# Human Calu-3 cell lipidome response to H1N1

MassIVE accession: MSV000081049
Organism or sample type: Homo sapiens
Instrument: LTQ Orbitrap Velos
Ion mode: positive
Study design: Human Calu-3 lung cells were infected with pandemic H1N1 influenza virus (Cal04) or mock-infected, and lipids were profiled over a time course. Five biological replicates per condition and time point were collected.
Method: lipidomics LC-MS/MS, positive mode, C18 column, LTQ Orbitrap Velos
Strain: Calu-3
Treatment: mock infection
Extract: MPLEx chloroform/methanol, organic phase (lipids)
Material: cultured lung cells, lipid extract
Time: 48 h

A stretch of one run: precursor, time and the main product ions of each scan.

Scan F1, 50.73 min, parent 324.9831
strong (>30%): 306.2865
medium (5-30%): 191.2018 279.1840 222.2080

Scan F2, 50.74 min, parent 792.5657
strong (>30%): 184.0507
medium (5-30%): 215.1913 757.0168 738.4685 590.7958 661.6437
weak (<5%): 724.1904

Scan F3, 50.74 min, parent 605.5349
strong (>30%): 95.0845 109.0999 96.0878
medium (5-30%): 97.1001 121.0997 93.0688 123.1155 135.1151 110.1033 107.0843 122.1031 111.1156 124.1189 136.1186 605.5355 149.1307 98.1034 108.0879

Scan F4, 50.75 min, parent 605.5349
strong (>30%): 265.2137 267.2607 319.3526 320.3145 266.3251 531.6246 264.1985 268.3141
medium (5-30%): 530.5719 248.2150 247.2175 321.3937 149.0794 322.4012 249.3004 342.3396 250.2082 137.1320

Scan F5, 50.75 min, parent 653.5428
strong (>30%): 653.5413 95.0845 91.0532 131.0839 109.0999 119.0842 93.0688 105.0687
medium (5-30%): 117.0685 133.0996 145.0993 97.1001 123.1154 121.0997 159.1147 107.0843 367.3159 135.1151

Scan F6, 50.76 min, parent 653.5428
strong (>30%): 367.3128
medium (5-30%): 369.2544 341.2575 313.2488 213.1041 199.0535 267.2240 269.1462 173.0751 157.0574 201.0779 185.1842
weak (<5%): 183.1195 295.1796 579.6661 239.1866 203.1487

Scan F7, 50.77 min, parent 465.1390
strong (>30%): 362.0214 344.0122 361.0219 432.0802 343.0104
medium (5-30%): 149.0424 360.0227 342.0091 150.0421 151.0387 168.1758 283.3531 118.9178 158.8739
weak (<5%): 230.1283 208.7959 126.1242

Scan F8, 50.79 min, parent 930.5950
strong (>30%): 286.9786 912.7806 913.6724 861.3202 812.5704 872.7258
medium (5-30%): 894.5897 870.6460 776.6602 647.1513 892.6565 758.8502 390.2605 300.9714 854.8219 698.6547 592.5515 846.6793

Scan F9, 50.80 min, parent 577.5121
strong (>30%): 577.5122 95.0845 109.0999 121.0997 97.1001 135.1152 123.1154
medium (5-30%): 111.1155 149.1306 265.2494 137.1307 107.0843 93.0688 239.2339 237.2180 247.2390 151.1465 313.2698

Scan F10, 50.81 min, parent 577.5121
strong (>30%): 265.2663 237.2580 267.3004 239.2697 341.3207
medium (5-30%): 503.6572 313.3494 247.2942 321.3530 219.2170 221.1935 137.1422 151.1204 323.3962 123.0768 149.1170 559.5481 163.0806

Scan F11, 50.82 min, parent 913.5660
strong (>30%): 184.0707 369.2739 283.0149 653.5392 313.2484
medium (5-30%): 341.3007 284.0194 285.0202 631.5483 185.0742 295.2388 387.2832
weak (<5%): 213.1608 131.0839

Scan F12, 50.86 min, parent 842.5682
strong (>30%): 824.7921 783.5831 659.6118 657.5318 544.4383 504.5014 799.5621 458.5206
medium (5-30%): 588.6210 810.4788 464.4136 520.7916 753.6704 264.2658 814.3499 624.4716 770.5720 825.8464

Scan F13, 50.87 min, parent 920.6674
strong (>30%): 264.2653 520.5016
medium (5-30%): 282.2756 252.2655 502.4916
weak (<5%): 490.4908

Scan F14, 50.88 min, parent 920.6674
strong (>30%): 844.6462 520.5314 862.5554
medium (5-30%): 538.5704

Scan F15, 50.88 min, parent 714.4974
strong (>30%): 573.4805 184.0710
medium (5-30%): 237.2183 95.0845 263.2335 121.0997 109.0999 123.1154 135.1152
weak (<5%): 306.2754 137.1308 149.1306

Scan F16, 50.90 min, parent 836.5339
strong (>30%): 818.6813 777.6589 565.4550
medium (5-30%): 651.7919 472.3838 819.2838 470.3222 596.6198 586.6775 738.7419 823.4166 510.3920 767.7244 358.1325 772.6249 394.2652 184.0852 726.7595

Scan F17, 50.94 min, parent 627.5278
strong (>30%): 341.3008 627.5269 95.0844 119.0841
medium (5-30%): 91.0531 109.0998 203.1766 133.0994 105.0687 93.0688 97.1001 123.1153 121.0996 131.0839 107.0843 395.3109 117.0683 147.1149

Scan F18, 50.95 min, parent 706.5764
strong (>30%): 184.0710 185.0746
medium (5-30%): 186.0753 124.9984

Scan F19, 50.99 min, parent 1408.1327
strong (>30%): 704.6273 887.6548 703.6442 886.6842 705.6163 888.6469
weak (<5%): 718.6355

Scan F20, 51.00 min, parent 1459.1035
strong (>30%): 939.6210 756.6110 703.6256
medium (5-30%): 770.6976

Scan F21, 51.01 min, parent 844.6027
strong (>30%): 264.2653 265.2687
medium (5-30%): 252.2655 282.2755 521.5046 283.2789 253.2688 505.5108
weak (<5%): 503.4949

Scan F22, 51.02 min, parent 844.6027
strong (>30%): 521.5322 503.5252 264.2536 520.5641 502.5714 265.2270
medium (5-30%): 505.5475 504.5295 683.5767 491.5567
weak (<5%): 682.6046

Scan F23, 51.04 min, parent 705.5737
strong (>30%): 184.0708
medium (5-30%): 185.0744 186.0751

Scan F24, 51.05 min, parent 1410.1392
strong (>30%): 184.0708
medium (5-30%): 185.0743 186.0751 124.9983

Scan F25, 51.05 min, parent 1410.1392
strong (>30%): 705.6080 706.6033 889.6616 704.6058 888.6792 890.6639
medium (5-30%): 887.6925 707.6030 703.6030 886.8007

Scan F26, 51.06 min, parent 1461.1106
strong (>30%): 184.0709
medium (5-30%): 185.0743 124.9984

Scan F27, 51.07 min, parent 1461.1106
strong (>30%): 940.6550 757.5785 939.6270 756.5787 704.6216 941.7327 703.5814
medium (5-30%): 758.6325 705.5709 771.5984 770.6223

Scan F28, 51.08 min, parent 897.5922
strong (>30%): 637.6021
medium (5-30%): 875.4082 616.3895 703.5452 712.4733 889.8005 880.9219 327.3419 839.7206 449.5325 553.3820 771.6254 671.6342
weak (<5%): 823.3336 552.4781 603.8721

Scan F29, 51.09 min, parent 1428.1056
strong (>30%): 666.4741 542.4833
medium (5-30%): 725.5461 146.9798

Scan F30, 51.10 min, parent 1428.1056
strong (>30%): 725.5748 666.5055
medium (5-30%): 542.4778
